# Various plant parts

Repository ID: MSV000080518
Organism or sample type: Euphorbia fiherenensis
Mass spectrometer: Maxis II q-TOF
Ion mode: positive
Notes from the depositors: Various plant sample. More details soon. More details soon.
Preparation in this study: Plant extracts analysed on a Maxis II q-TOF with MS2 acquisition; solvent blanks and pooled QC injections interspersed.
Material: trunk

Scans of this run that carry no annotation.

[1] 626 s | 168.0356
151.0096:100 168.0378:68 108.9979:35 124.0875:33 151.1001:29 126.0631:18 152.0231:13 152.0991:13 107.0714:12 124.0567:11

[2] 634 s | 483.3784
483.3806:100 225.0739:15 355.2131:9 243.0824:8 226.0782:4 481.3570:3 464.3998:3 467.3400:2 356.2148:2 133.0832:1

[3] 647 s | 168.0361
151.0138:100 125.0882:55 168.0358:52 151.0954:28 150.0662:12 86.0391:11 127.0681:11 82.0270:11 123.0513:10 126.0796:10

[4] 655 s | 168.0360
151.0114:100 168.0348:43 150.0651:20 125.0938:19 95.0643:8 109.0361:8 124.0873:8 109.0713:8 109.1004:7 111.0860:7

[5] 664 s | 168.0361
151.0105:100 168.0370:45 125.0877:22 126.0661:7 124.0854:6 150.0661:6 110.0724:6 105.9225:5 127.0411:5 140.1188:5

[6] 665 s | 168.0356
151.0120:100 168.0370:53 151.1090:12 151.0914:10 70.0323:7 128.8503:7 125.0860:6 123.0203:6 138.1165:6 133.0891:6

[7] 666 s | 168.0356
151.0113:100 168.0371:62 151.0947:31 109.0024:19 150.0599:12 125.0831:11 125.0660:10 124.0846:9 150.8610:6 123.0887:6

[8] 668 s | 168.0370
151.0090:100 168.0408:21 123.0834:10 151.0940:9 109.0093:7 82.0269:7 79.9057:6 125.0882:6 108.0050:5 109.0383:5

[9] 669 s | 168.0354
151.0110:100 125.0911:29 168.0386:29 151.0945:22 150.0557:21 109.0004:17 109.0791:15 151.0769:13 152.0094:12 126.1018:8

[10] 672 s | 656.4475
639.4285:100 656.4499:60 640.4298:47 219.1750:21 295.1177:12 583.3663:12 336.1738:9 641.4353:9 639.4876:8 584.3766:6

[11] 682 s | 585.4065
284.1127:100 266.1038:69 265.1064:29 267.1056:19 355.2186:15 295.1131:14 154.0854:12 256.1234:12 381.1922:12 220.1018:12

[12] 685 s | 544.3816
281.1375:100 225.0750:98 185.0797:74 467.3361:55 183.0642:50 355.2106:46 207.0641:27 482.3825:27 245.0992:21 411.2735:21

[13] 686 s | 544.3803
185.0802:100 225.0748:71 281.1366:41 355.2102:41 245.1000:33 467.3365:20 357.2238:16 183.0647:14 167.0686:11 207.0643:11

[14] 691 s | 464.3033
464.3066:100 351.1775:4 141.0551:3 159.0669:3 142.0560:2

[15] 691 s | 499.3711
441.3754:100 241.1079:50 423.3593:48 499.3717:41 196.0564:41 497.3860:35 239.0893:25 178.0461:23 405.3482:22 193.0853:20

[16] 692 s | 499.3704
441.3763:100 239.0907:55 241.1049:54 442.3789:31 423.3623:29 178.0509:27 353.2362:26 481.3481:26 242.1092:23 483.3640:21

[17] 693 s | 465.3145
463.3028:100 465.3173:72

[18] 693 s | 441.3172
181.0479:100 255.1205:54 199.0606:26 141.0563:14 311.1857:10 423.3572:9 159.0654:8 109.0644:6 109.1028:6 182.0515:6

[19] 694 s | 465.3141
463.3027:100 465.3173:69

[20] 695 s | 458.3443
255.1217:100 181.0486:65 199.0594:28 271.1896:16 256.1243:15 141.0543:14 367.2479:11 311.1833:11 159.0645:10 182.0522:8

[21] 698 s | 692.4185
691.4185:100 692.4229:53 691.5176:3

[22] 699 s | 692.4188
691.4194:100 692.4215:51

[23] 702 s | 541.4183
264.1215:100 338.1946:98 183.0646:53 394.2574:39 243.0844:38 282.1326:28 262.1074:21 336.1804:19 265.1235:18 395.2595:15

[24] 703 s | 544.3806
183.0640:100 243.0847:85 355.2101:20 165.0537:15 184.0670:12 264.1242:12 467.3379:12 201.0755:10 265.1250:10 244.0884:9

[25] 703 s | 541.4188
264.1218:100 338.1958:77 183.0637:62 243.0845:40 282.1317:33 394.2575:28 265.1265:21 262.1047:17 339.2002:14 336.1776:13

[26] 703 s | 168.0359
151.0110:100 168.0341:52 124.0860:29 151.0972:23 123.0799:13 109.0757:13 109.0022:13 152.0156:13 81.0720:8 126.0817:7

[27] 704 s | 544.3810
183.0644:100 243.0842:90 355.2107:22 165.0541:14 184.0683:12 264.1218:11 244.0881:10 467.3373:10 201.0728:10 225.0740:10

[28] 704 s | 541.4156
264.1217:100 338.1935:72 183.0642:56 394.2566:45 282.1322:36 243.0865:34 262.1058:18 339.1971:18 265.1257:14 395.2585:14

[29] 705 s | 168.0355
151.0099:100 168.0380:50 150.0649:25 109.0654:16 153.0897:10 151.0760:9 151.0943:9 75.0477:7 82.0270:7 126.0773:7

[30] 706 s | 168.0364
151.0106:100 168.0340:26 150.0653:21 151.0934:19 109.0074:13 109.0718:11 151.0759:10 150.8232:9 127.0476:9 83.0491:6

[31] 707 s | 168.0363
151.0105:100 168.0362:61 151.0945:42 109.0779:12 108.9999:11 125.0904:10 82.0251:6 123.0534:6 85.0371:5 152.0107:4

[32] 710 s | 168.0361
168.0372:100 151.0096:95 89.0630:37 125.0854:29 96.0826:15 151.1051:12 109.0797:12 109.0611:11 124.0830:8 150.0611:7

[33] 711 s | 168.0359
151.0108:100 168.0370:28 109.0048:22 151.0894:18 125.0890:18 151.0998:14 152.0118:13 125.0804:13 151.0842:12 109.0734:9

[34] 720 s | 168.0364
151.0130:100 168.0388:60 125.0848:56 151.0981:30 150.0597:18 109.0778:17 82.9477:16 151.0412:15 108.0443:14 82.0270:12

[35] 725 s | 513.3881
253.1069:100 235.0938:16 254.1131:16 495.3643:10 496.3763:7 177.1108:7 365.2372:6 237.1088:4

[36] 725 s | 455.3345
153.0544:100 171.0647:76 283.1902:56 284.1937:9 441.3740:9 154.0574:8 423.3612:7 172.0684:6 247.2022:5

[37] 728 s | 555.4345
236.1275:100 254.1375:48 366.2627:36 237.1314:14 367.2651:8 252.1216:8 181.1214:7 255.1410:7 197.0804:5 234.1102:4

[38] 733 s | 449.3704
167.0684:100 149.0591:35 125.0328:34 335.2589:23 223.1325:21 107.0498:18 336.2630:14 85.1010:12 185.0744:11 168.0697:11

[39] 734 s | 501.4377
425.3786:100 109.0979:51 426.3978:50 423.3622:39 424.3444:36 441.3651:34 257.2253:33 293.1638:31 231.1364:30 177.1005:29

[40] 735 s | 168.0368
151.0119:100 168.0329:76 150.0626:66 125.0839:41 109.0737:23 98.0982:17 151.0614:17 151.0394:16 108.0092:13 151.1004:12

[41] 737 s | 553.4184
276.1209:100 234.1115:88 350.1953:77 294.1328:59 406.2572:41 252.1224:37 204.1381:29 277.1234:18 351.1994:17 235.1138:14

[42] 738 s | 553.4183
234.1114:100 276.1212:58 350.1945:47 294.1328:45 252.1209:43 406.2584:27 204.1383:15 235.1140:13 364.2484:11 351.1991:9

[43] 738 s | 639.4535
320.1488:100 376.2109:35 280.1529:26 321.1525:25 450.2852:25 278.1365:22 451.2881:10 338.1606:10 506.3472:9 562.4133:7

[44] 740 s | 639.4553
320.1487:100 278.1371:37 376.2112:36 450.2823:32 281.1375:26 321.1508:17 338.1570:13 302.1392:10 280.1544:10 274.1446:9

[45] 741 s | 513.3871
171.0648:100 451.3781:69 513.3865:47 283.1893:26 153.0530:22 452.3750:22 511.3903:14 131.0684:10 395.3245:10 147.8391:7

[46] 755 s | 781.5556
413.2660:100 391.2817:96 414.2690:30 392.2843:26

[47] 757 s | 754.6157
369.2996:100 127.0392:62 145.0497:42 257.1739:37 370.3025:25 239.1635:14 113.1326:9 258.1773:6 99.0447:5 128.0427:5

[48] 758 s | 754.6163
369.2997:100 127.0391:61 145.0496:39 257.1740:38 370.3028:23 239.1630:14 113.1323:8 258.1769:6 391.2815:5 99.0447:4

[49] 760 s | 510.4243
210.1147:100 510.4233:76 228.1231:71 451.3594:52 452.3641:34 322.2398:31 449.3389:28 453.3667:19 391.2788:17 467.3899:17

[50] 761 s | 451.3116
391.2805:100 392.2845:25 210.1105:12 228.1198:7

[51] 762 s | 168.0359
151.0131:100 168.0385:50 125.0884:16 126.0702:13 151.0944:12 150.0727:11 109.0402:11 150.0905:9 151.0615:9 117.0750:7

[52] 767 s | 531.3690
531.3718:100 473.3168:72 417.2577:22 397.3788:12 211.0983:10 529.3547:9 474.3182:9 137.1325:6 83.0690:6 454.3815:5

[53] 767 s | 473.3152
473.3196:100 417.2570:68 413.2649:67 171.0655:67 361.1907:20 414.2646:20 323.2892:15 283.1907:13 418.2540:10 172.0726:9

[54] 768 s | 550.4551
291.1692:100 263.1740:38 309.1804:25 292.1729:18 535.4564:12 264.1766:8 234.1114:6 403.2934:6 164.1072:5 421.3003:5

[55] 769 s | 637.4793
335.1949:100 577.4559:70 317.1846:48 465.3320:40 353.2070:27 578.4597:25 278.1357:19 336.1976:17 447.3208:14 466.3319:12

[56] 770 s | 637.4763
335.1943:100 577.4565:87 317.1848:55 465.3335:43 578.4621:41 353.2059:33 278.1377:21 336.1973:19 466.3327:15 296.1465:14

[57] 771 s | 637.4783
335.1944:100 577.4578:79 317.1847:47 465.3307:36 578.4594:30 353.2072:27 278.1358:23 336.1971:19 466.3344:13 296.1453:11

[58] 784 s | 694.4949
694.5050:100 486.3461:47 231.1201:41 292.1513:33 175.1324:21 211.0438:20 487.3540:20 144.1132:19 476.2903:16 232.1573:16

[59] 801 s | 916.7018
423.3827:100 736.6465:71 718.6333:42 737.6477:31 424.3851:28 898.6976:25 754.6545:22 719.6347:19 899.6944:12 755.6571:11

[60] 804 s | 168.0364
151.0115:100 168.0381:34 151.0713:23 151.0330:22 89.0611:11 151.0890:11 150.0662:9 109.0672:8 142.0570:7 126.0793:7

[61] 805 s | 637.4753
423.2847:100 637.4779:50 577.4551:47 424.2843:23 578.4629:21 363.2623:21 381.2726:20 507.3409:18 465.3277:18 353.2084:12

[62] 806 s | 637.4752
577.4557:100 423.2852:85 637.4777:42 578.4604:40 465.3287:29 424.2866:18 381.2733:17 335.1969:15 353.2056:14 507.3388:14

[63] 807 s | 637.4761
577.4567:100 578.4590:38 423.2830:33 637.4741:22 465.3324:18 353.2057:13 335.1953:10 223.1428:10 363.2595:8 381.2740:7

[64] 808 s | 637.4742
577.4562:100 423.2834:42 578.4584:31 637.4784:24 465.3284:24 424.2893:14 353.2047:10 363.2647:10 223.1418:10 466.3369:8

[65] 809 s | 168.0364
168.0378:100 151.0101:96 124.0881:31 151.0951:21 150.0648:16 125.0670:14 81.0718:12 126.0567:12 109.0008:10 109.0381:9

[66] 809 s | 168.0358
151.0111:100 168.0355:50 125.0835:26 94.0861:14 152.0180:13 151.0844:10 126.0941:8 82.0286:7 150.0853:7 125.0324:7

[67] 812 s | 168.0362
151.0109:100 168.0381:75 126.0552:21 125.0870:20 151.0953:20 82.0268:17 84.0537:12 124.0963:12 139.0993:10 89.0630:9

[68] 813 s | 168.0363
151.0113:100 150.0656:30 151.0948:22 152.0117:16 125.0881:14 124.0865:11 125.0813:9 83.0635:9 123.0643:8 151.0758:8

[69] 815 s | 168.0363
151.0125:100 168.0368:75 109.0009:24 151.0912:23 150.0642:11 83.0272:10 152.0423:9 149.0788:7 124.0829:7 107.0567:6

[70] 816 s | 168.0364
151.0118:100 168.0360:53 150.0616:30 152.0032:11 124.0762:8 81.0738:7 109.0757:6 143.1183:6 74.0522:6 107.9637:6

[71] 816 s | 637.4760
577.4585:100 578.4594:34 465.3316:24 353.2070:14 466.3339:9 223.1416:9 335.1935:8 579.4554:6 381.2766:5 269.1468:5

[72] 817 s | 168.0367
151.0116:100 168.0367:69 125.0859:46 151.0905:22 150.0686:19 126.0736:16 109.0632:14 123.0761:13 123.0916:11 152.0097:10

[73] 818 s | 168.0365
151.0115:100 168.0367:61 125.0877:32 89.0620:27 150.0674:21 151.0577:20 151.0904:14 152.1139:11 82.0271:11 149.0842:10

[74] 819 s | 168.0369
151.0111:100 168.0401:47 150.0623:18 126.0775:15 109.0759:8 125.0802:7 127.0928:7 90.0678:7 152.9560:7 127.0480:6

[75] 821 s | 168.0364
151.0102:100 168.0362:71 125.0838:39 126.0657:24 109.0720:19 151.0640:13 109.0005:13 82.0289:11 151.0884:10 133.0847:9

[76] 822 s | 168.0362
151.0133:100 150.0631:25 168.0342:24 126.0652:17 151.0505:17 151.0992:12 124.0834:9 107.0735:9 123.0426:8 132.0274:8

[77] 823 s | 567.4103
507.3811:100 508.3842:34 83.0231:34 509.3900:7 80.9502:4 82.9462:4

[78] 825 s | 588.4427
213.0753:100 269.1382:61 399.2726:40 253.0692:15 214.0767:11 270.1416:9 309.1317:9 400.2762:8 287.1461:5 139.0736:5

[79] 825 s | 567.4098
507.3803:100 508.3814:38 83.0232:38 509.3889:8

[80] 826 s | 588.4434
213.0748:100 269.1373:66 399.2738:47 253.0701:42 309.1326:32 439.2673:17 383.2054:13 181.0483:13 229.0702:12 214.0785:11

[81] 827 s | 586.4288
253.0696:100 309.1317:66 213.0749:43 383.2046:38 269.1373:29 439.2679:29 181.0482:25 397.2566:24 229.0708:21 399.2737:21

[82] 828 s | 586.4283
253.0696:100 309.1319:62 383.2052:37 213.0750:29 181.0488:26 439.2686:25 285.1317:23 397.2576:21 229.0694:18 211.0584:17

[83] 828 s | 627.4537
295.1161:100 369.1877:55 368.1696:41 266.1046:22 277.1038:20 481.3156:18 351.1727:18 313.1242:17 247.0944:13 312.1027:13

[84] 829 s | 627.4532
295.1159:100 369.1840:86 625.3495:44 368.1702:35 311.1088:29 293.0999:28 425.2610:26 602.3284:24 490.2010:23 277.1149:21

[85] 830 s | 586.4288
213.0745:100 253.0696:69 285.1320:62 309.1315:43 383.2047:25 211.0586:25 181.0486:18 193.0494:17 399.2714:17 269.1373:16

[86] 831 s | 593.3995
593.4030:100 591.3873:51 213.0743:5

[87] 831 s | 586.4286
213.0741:100 253.0690:60 309.1316:39 285.1321:26 399.2708:18 211.0583:18 383.2039:17 269.1361:16 181.0472:13 193.0484:13

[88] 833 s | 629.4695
295.1177:100 313.1253:54 211.0390:28 369.1848:21 296.1169:21 213.0736:17 277.1040:15 163.0732:11 297.1238:10 426.2652:9

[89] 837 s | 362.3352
362.3360:100 149.0258:17 163.0797:16 360.3712:10 164.0738:7 107.0711:4 72.0948:4 135.0868:4 345.3134:4 136.1122:3

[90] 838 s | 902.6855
704.6183:100 866.6713:62 705.6199:45 867.6739:38 686.6116:12 706.6251:11 687.6119:11 722.6245:9 868.6691:6 259.2047:5

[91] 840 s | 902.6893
704.6214:100 866.6691:55 705.6224:48 867.6747:28 686.6078:12 706.6268:9 722.6234:7 687.6116:6 276.2280:6 723.6250:4

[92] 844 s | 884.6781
722.6302:100 723.6317:47 884.6776:11 724.6351:11 704.6157:5

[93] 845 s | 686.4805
325.1638:100 251.0905:37 269.1014:20 326.1668:19 497.3091:15 437.2893:10 233.0797:8 307.1528:8 205.0854:7 252.0926:5

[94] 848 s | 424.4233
366.3717:100 349.3441:15 367.3755:14 247.2057:7 229.1954:6 123.1195:5 259.2048:5

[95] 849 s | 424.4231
366.3721:100 247.2019:17 367.3742:17 229.1943:13 407.3710:12 191.1405:11 259.2063:11 349.3436:7 95.0854:6 109.1003:6

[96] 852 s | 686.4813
251.0904:100 325.1624:73 269.1007:44 497.3105:28 381.2266:26 437.2901:21 367.1727:17 326.1672:14 609.4376:12 252.0949:12

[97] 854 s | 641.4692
307.1187:100 225.0774:80 168.0375:28 641.4738:20 381.1906:20 281.1536:17 409.3776:13 233.1993:12 81.0882:11 426.3164:11

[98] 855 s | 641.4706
307.1186:100 381.1867:73 168.0387:60 225.0756:54 325.1318:50 281.1399:35 308.1129:33 411.2754:30 323.1818:23 119.0916:21

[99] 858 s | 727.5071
297.0956:100 279.0854:90 727.5062:81 351.1379:34 409.2157:21 298.0983:18 325.1674:17 537.3361:16 469.2390:16 269.1031:14

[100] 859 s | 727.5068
297.0933:100 279.0846:96 727.5049:70 409.2152:36 298.0958:20 351.1417:18 280.0927:18 410.2217:12 269.1004:9 297.1604:9

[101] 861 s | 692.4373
692.4438:100 251.0900:18 269.1011:12 233.0799:5 690.4770:5 389.2749:3 270.1038:2 603.4698:2 205.0845:2 325.1633:2

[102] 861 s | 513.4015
423.3246:100 455.3126:44 165.0885:32 424.3275:31 327.2484:17 456.3158:9 231.1353:9 81.0744:9 439.3725:7 425.3257:7

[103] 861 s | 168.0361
151.0074:100 168.0348:73 151.0942:41 124.0863:22 150.1010:19 125.0888:18 110.0869:15 109.0195:13 126.0928:12 89.0630:12

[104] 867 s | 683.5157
308.1487:100 382.2213:26 494.3479:25 364.2113:25 325.1631:19 269.1009:17 309.1513:17 251.0894:12 306.1324:8 495.3471:8

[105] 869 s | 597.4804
225.0748:100 299.1482:34 264.1221:23 411.2732:22 281.1369:21 207.0632:12 338.1947:10 179.0695:6 282.1324:6 243.0847:5

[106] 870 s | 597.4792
225.0750:100 264.1215:28 281.1368:28 299.1469:27 411.2729:22 207.0638:15 338.1947:14 282.1327:9 337.1997:6 243.0849:6

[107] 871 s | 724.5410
336.1432:100 466.2745:20 337.1410:15 297.0994:14 290.1463:10 354.1492:10 578.4025:7 409.3841:6 169.0449:6 318.1369:6

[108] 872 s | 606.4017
606.4046:100 225.0745:22 207.0623:6 545.3802:5 179.0705:5 604.4411:4 226.0802:4 281.1360:3 161.0598:3 299.1501:3

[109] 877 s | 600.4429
225.0745:100 264.1218:35 337.1996:29 281.1369:28 207.0640:22 411.2721:22 265.1252:20 523.3974:17 282.1357:13 299.1481:12

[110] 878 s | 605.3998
605.4019:100 603.4404:43 225.0730:8 602.4396:7 226.0770:4 269.1017:3 207.0648:2 270.1067:2

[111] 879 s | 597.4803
264.1218:100 282.1321:46 338.1941:29 262.1053:25 265.1241:18 280.1165:14 192.1373:9 336.1803:8 283.1338:8 337.1929:7

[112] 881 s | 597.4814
264.1215:100 338.1947:37 282.1319:34 265.1247:16 262.1060:11 192.1369:10 339.1966:8 280.1160:6 283.1346:5 190.1196:5

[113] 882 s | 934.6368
934.6391:100 749.4252:76 693.3637:53 527.2999:44 750.4279:39 637.3005:32 805.4876:24 694.3654:23 471.2367:21 581.2375:16

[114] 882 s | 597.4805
264.1217:100 338.1947:41 282.1324:34 265.1249:15 192.1373:10 339.1978:8 190.1217:5 283.1363:5 236.1264:5 262.1061:5

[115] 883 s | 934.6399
749.4279:100 934.6423:72 693.3651:66 527.3009:37 750.4297:35 637.3015:30 805.4884:23 694.3669:19 471.2375:15 731.4150:13

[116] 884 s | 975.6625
975.6636:100 205.1214:2 749.4165:1 259.1650:1 459.1831:1 124.0854:1 219.1711:1 719.3685:1 814.6790:1 775.4263:1

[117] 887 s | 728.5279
297.0959:100 279.0865:45 409.2211:21 298.0973:17 235.0959:8 280.0859:6 539.3564:6 410.2269:4

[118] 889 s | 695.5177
320.1488:100 376.2094:44 394.2213:40 506.3478:37 321.1520:20 377.2137:11 302.1374:10 507.3532:10 395.2246:9 338.1604:8
